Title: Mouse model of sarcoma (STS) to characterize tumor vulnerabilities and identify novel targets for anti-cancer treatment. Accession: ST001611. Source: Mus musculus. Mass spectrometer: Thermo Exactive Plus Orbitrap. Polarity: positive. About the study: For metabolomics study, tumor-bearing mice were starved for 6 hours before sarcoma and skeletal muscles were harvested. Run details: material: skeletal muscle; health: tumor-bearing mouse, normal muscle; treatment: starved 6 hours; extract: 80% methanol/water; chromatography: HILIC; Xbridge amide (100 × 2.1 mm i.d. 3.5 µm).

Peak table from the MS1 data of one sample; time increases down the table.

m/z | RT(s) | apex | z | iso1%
128.959 | 567 | 2.4e5 | - | -
165.001 | 567 | 8.5e4 | - | -
208.939 | 567 | 7.3e4 | - | -
154.059 | 567 | 5.5e4 | - | -
244.933 | 567 | 4.7e4 | - | -
157.084 | 567 | 3.9e4 | - | -
186.912 | 568 | 3.1e5 | - | -
318.900 | 568 | 9.8e4 | - | -
446.847 | 568 | 9.6e4 | - | -
266.898 | 568 | 6.5e4 | - | -
104.981 | 568 | 5.8e4 | - | -
296.919 | 568 | 5.6e4 | - | -
270.965 | 568 | 5.3e4 | - | -
128.938 | 568 | 5.2e4 | - | -
204.923 | 568 | 3.2e4 | - | -
180.979 | 569 | 3.0e5 | - | -
220.971 | 569 | 2.3e5 | - | -
178.059 | 569 | 1.8e5 | - | -
204.994 | 569 | 1.8e5 | - | -
198.989 | 569 | 1.3e5 | - | -
183.012 | 569 | 8.0e4 | - | -
286.944 | 569 | 7.7e4 | - | -
127.098 | 569 | 6.4e4 | - | -
305.002 | 569 | 5.4e4 | - | -
242.879 | 569 | 4.8e4 | - | -
326.935 | 569 | 3.7e4 | - | -
424.865 | 569 | 3.5e4 | - | -
246.982 | 569 | 3.3e4 | - | -
193.132 | 569 | 3.3e4 | - | -
162.983 | 569 | 2.8e4 | - | -
334.874 | 569 | 2.6e4 | - | -
222.005 | 569 | 2.5e4 | - | -
236.945 | 569 | 2.1e4 | - | -
204.940 | 570 | 1.2e5 | - | -
283.020 | 570 | 8.4e4 | - | -
288.993 | 570 | 7.7e4 | - | -
202.886 | 570 | 6.9e4 | - | -
302.208 | 570 | 6.1e4 | - | -
228.955 | 570 | 4.7e4 | - | -
70.065 | 570 | 4.5e4 | - | -
396.849 | 570 | 4.4e4 | - | -
217.105 | 570 | 4.1e4 | - | -
138.920 | 570 | 3.7e4 | - | -
206.989 | 570 | 3.7e4 | - | -
299.209 | 570 | 3.3e4 | - | -
144.922 | 570 | 2.9e4 | - | -
164.009 | 570 | 2.8e4 | - | -
252.891 | 570 | 2.6e4 | - | -
113.084 | 572 | 2.8e5 | - | -
138.968 | 572 | 9.0e4 | - | -
265.112 | 572 | 8.8e4 | - | -
356.856 | 572 | 7.4e4 | - | -
266.866 | 572 | 5.7e4 | - | -
188.962 | 572 | 5.4e4 | - | -
371.037 | 572 | 5.3e4 | - | -
202.922 | 572 | 4.5e4 | - | -
206.056 | 572 | 4.5e4 | - | -
158.922 | 572 | 4.4e4 | - | -
462.821 | 572 | 3.4e4 | - | -
450.019 | 572 | 3.3e4 | - | -
122.071 | 572 | 3.3e4 | - | -
370.053 | 572 | 2.1e4 | - | -
95.057 | 573 | 1.2e5 | - | -
162.929 | 573 | 5.5e4 | - | -
141.001 | 573 | 3.3e4 | - | -
268.894 | 573 | 2.9e4 | - | -
95.069 | 573 | 2.1e4 | - | -
186.944 | 574 | 3.5e4 | - | -
120.102 | 574 | 3.4e4 | - | -
158.997 | 574 | 2.3e4 | - | -
200.894 | 574 | 2.2e4 | - | -
347.229 | 574 | 2.0e4 | - | -
134.069 | 575 | 3.0e5 | - | -
306.859 | 575 | 3.6e4 | - | -
372.830 | 575 | 2.3e4 | - | -
156.979 | 575 | 2.2e4 | - | -
113.084 | 577 | 3.6e5 | 1 | 7
96.057 | 577 | 1.1e5 | - | -
162.113 | 577 | 9.7e4 | 1 | 13
558.427 | 577 | 4.2e4 | - | -
111.092 | 577 | 2.9e4 | - | -
194.139 | 577 | 2.2e4 | - | -
218.896 | 577 | 2.2e4 | - | -
220.914 | 577 | 2.0e4 | - | -
130.098 | 578 | 3.0e5 | - | -
118.082 | 578 | 2.2e4 | - | -
116.986 | 579 | 3.0e5 | - | -
126.022 | 579 | 2.1e5 | 1 | 5
285.089 | 579 | 5.0e4 | - | -
82.053 | 579 | 3.7e4 | - | -
287.087 | 579 | 2.3e4 | - | -
112.127 | 581 | 2.6e4 | - | -
110.072 | 582 | 1.4e5 | - | -
349.055 | 582 | 9.4e4 | 1 | 13
176.876 | 582 | 3.0e4 | - | -
225.016 | 582 | 2.8e4 | - | -
187.001 | 582 | 2.3e4 | - | -
128.082 | 582 | 2.2e4 | - | -
257.090 | 582 | 1.9e4 | - | -
428.037 | 584 | 8.3e4 | 1 | 14
243.176 | 584 | 5.9e4 | - | -
322.993 | 584 | 4.1e4 | - | -
627.202 | 584 | 3.5e4 | - | -
222.170 | 584 | 2.2e4 | - | -
116.986 | 585 | 3.5e5 | - | -
112.048 | 585 | 2.4e4 | - | -
112.097 | 585 | 2.2e4 | - | -
261.037 | 585 | 2.0e4 | - | -
137.046 | 586 | 7.2e4 | - | -
112.101 | 586 | 3.4e4 | - | -
112.074 | 586 | 3.1e4 | - | -
112.095 | 586 | 3.1e4 | - | -
112.051 | 586 | 2.1e4 | - | -
227.114 | 588 | 2.1e4 | - | -
142.027 | 589 | 3.3e4 | - | -
243.027 | 589 | 3.3e4 | - | -
136.931 | 589 | 3.0e4 | - | -
118.082 | 589 | 2.5e4 | - | -
154.942 | 589 | 2.2e4 | - | -
155.975 | 591 | 4.5e4 | - | -
266.160 | 591 | 2.0e4 | - | -
127.039 | 594 | 3.3e4 | - | -
173.985 | 594 | 2.1e4 | - | -
116.986 | 595 | 4.2e5 | - | -
348.071 | 595 | 6.0e4 | 1 | 13
136.076 | 603 | 2.0e4 | - | -
110.072 | 607 | 1.7e5 | - | -
339.109 | 613 | 4.3e4 | - | -
151.080 | 613 | 1.9e4 | - | -
301.153 | 615 | 4.8e5 | 1 | 10
323.135 | 615 | 6.7e4 | - | -
134.997 | 617 | 1.2e5 | - | -
118.035 | 617 | 5.1e4 | - | -
221.150 | 617 | 2.3e4 | - | -
137.030 | 617 | 2.3e4 | - | -
214.647 | 621 | 4.8e4 | - | -
179.040 | 621 | 4.8e4 | - | -
268.164 | 624 | 1.0e5 | 1 | 11
260.197 | 624 | 6.3e4 | 1 | 12
284.138 | 624 | 5.6e4 | - | -
246.192 | 624 | 2.8e4 | - | -
123.594 | 626 | 3.4e5 | - | -
358.254 | 626 | 3.1e5 | - | -
229.155 | 626 | 1.3e5 | 1 | 13
247.179 | 626 | 7.4e4 | - | -
124.096 | 626 | 3.9e4 | - | -
117.102 | 626 | 3.0e4 | - | -
290.208 | 626 | 2.7e4 | - | -
228.171 | 626 | 2.6e4 | - | -
218.150 | 630 | 3.1e5 | 1 | 9
415.135 | 630 | 1.1e5 | 1 | 21
359.257 | 630 | 3.1e4 | - | -
186.124 | 632 | 6.1e4 | - | -
240.132 | 632 | 2.1e4 | - | -
232.166 | 633 | 7.7e4 | - | -
204.135 | 633 | 7.5e4 | - | -
168.152 | 633 | 5.9e4 | - | -
288.228 | 633 | 3.1e4 | - | -
151.126 | 633 | 2.5e4 | - | -
200.140 | 633 | 2.0e4 | - | -
144.102 | 635 | 4.5e5 | 1 | 8
116.071 | 635 | 3.7e5 | - | -
255.146 | 635 | 1.4e5 | - | -
183.111 | 635 | 5.0e4 | - | -
248.161 | 635 | 4.5e4 | - | -
98.097 | 635 | 3.9e4 | - | -
118.082 | 635 | 2.9e4 | - | -
82.065 | 635 | 2.1e4 | - | -
133.097 | 636 | 4.0e5 | 1 | 7
399.145 | 636 | 3.8e5 | 1 | 15
114.066 | 636 | 3.0e5 | - | -
170.093 | 636 | 2.2e5 | - | -
260.172 | 636 | 1.3e5 | 1 | 11
185.069 | 636 | 1.3e5 | - | -
205.155 | 636 | 9.4e4 | 1 | 11
115.087 | 636 | 9.1e4 | - | -
174.124 | 636 | 7.4e4 | - | -
246.157 | 636 | 6.9e4 | - | -
207.051 | 636 | 5.5e4 | - | -
159.611 | 636 | 4.3e4 | - | -
231.070 | 636 | 3.1e4 | - | -
112.076 | 636 | 3.0e4 | - | -
162.126 | 636 | 2.6e4 | - | -
213.121 | 636 | 2.4e4 | - | -
250.094 | 636 | 2.3e4 | - | -
148.116 | 638 | 4.6e5 | 1 | 6
185.129 | 638 | 2.4e5 | 2 | 18
129.102 | 638 | 1.9e5 | 1 | 6
193.132 | 638 | 1.1e5 | 2 | 14
225.053 | 638 | 3.1e4 | - | -
209.075 | 638 | 2.4e4 | - | -
369.250 | 639 | 2.1e5 | 1 | 18
191.077 | 639 | 2.1e5 | - | -
184.074 | 639 | 1.6e5 | - | -
252.163 | 639 | 8.4e4 | 2 | 27
90.055 | 639 | 6.7e4 | - | -
245.081 | 639 | 5.7e4 | - | -
204.123 | 639 | 5.6e4 | - | -
190.157 | 639 | 5.3e4 | - | -
203.071 | 639 | 4.0e4 | - | -
242.162 | 639 | 3.0e4 | - | -
359.164 | 639 | 2.4e4 | - | -
244.141 | 639 | 2.3e4 | - | -
311.036 | 639 | 2.1e4 | - | -
146.082 | 639 | 1.9e4 | - | -
229.104 | 640 | 6.9e4 | - | -
210.109 | 640 | 4.7e4 | - | -
171.096 | 640 | 2.3e4 | - | -
144.139 | 640 | 2.2e4 | - | -
95.061 | 642 | 4.3e5 | - | -
116.071 | 642 | 3.8e5 | 1 | 6
300.690 | 642 | 1.7e5 | 2 | 33
347.229 | 642 | 9.9e4 | 1 | 16
213.075 | 642 | 8.3e4 | - | -
158.621 | 642 | 6.5e4 | - | -
70.065 | 642 | 5.6e4 | - | -
226.087 | 642 | 3.7e4 | - | -
98.060 | 642 | 2.4e4 | - | -
146.060 | 643 | 4.4e5 | - | -
176.117 | 643 | 4.2e5 | 1 | 7
114.092 | 643 | 4.1e5 | - | -
130.098 | 643 | 3.1e5 | 1 | 5
158.093 | 643 | 3.1e5 | 1 | 8
197.101 | 643 | 2.5e5 | 1 | 8
325.161 | 643 | 1.2e5 | 1 | 9
188.176 | 643 | 5.7e4 | 1 | 22
292.198 | 643 | 4.5e4 | - | -
157.109 | 643 | 4.5e4 | - | -
199.132 | 645 | 2.6e4 | - | -
202.192 | 645 | 2.0e4 | - | -
175.112 | 646 | 1.4e5 | - | -
219.083 | 646 | 7.8e4 | - | -
151.626 | 646 | 3.0e4 | - | -
371.213 | 646 | 2.1e4 | - | -
235.057 | 648 | 3.4e4 | - | -
179.090 | 648 | 3.4e4 | - | -
257.110 | 648 | 2.7e4 | - | -
238.115 | 648 | 2.4e4 | - | -
298.188 | 662 | 4.9e4 | - | -
118.082 | 670 | 3.6e4 | - | -
206.152 | 671 | 4.1e4 | 2 | 26
118.082 | 681 | 3.3e4 | - | -
114.066 | 682 | 2.0e5 | - | -
143.036 | 684 | 4.5e5 | - | -
118.082 | 704 | 3.0e4 | - | -
142.134 | 708 | 1.0e5 | - | -
114.067 | 717 | 1.8e5 | - | -
118.083 | 728 | 3.2e4 | - | -
143.036 | 731 | 4.1e5 | - | -
118.083 | 738 | 3.0e4 | - | -
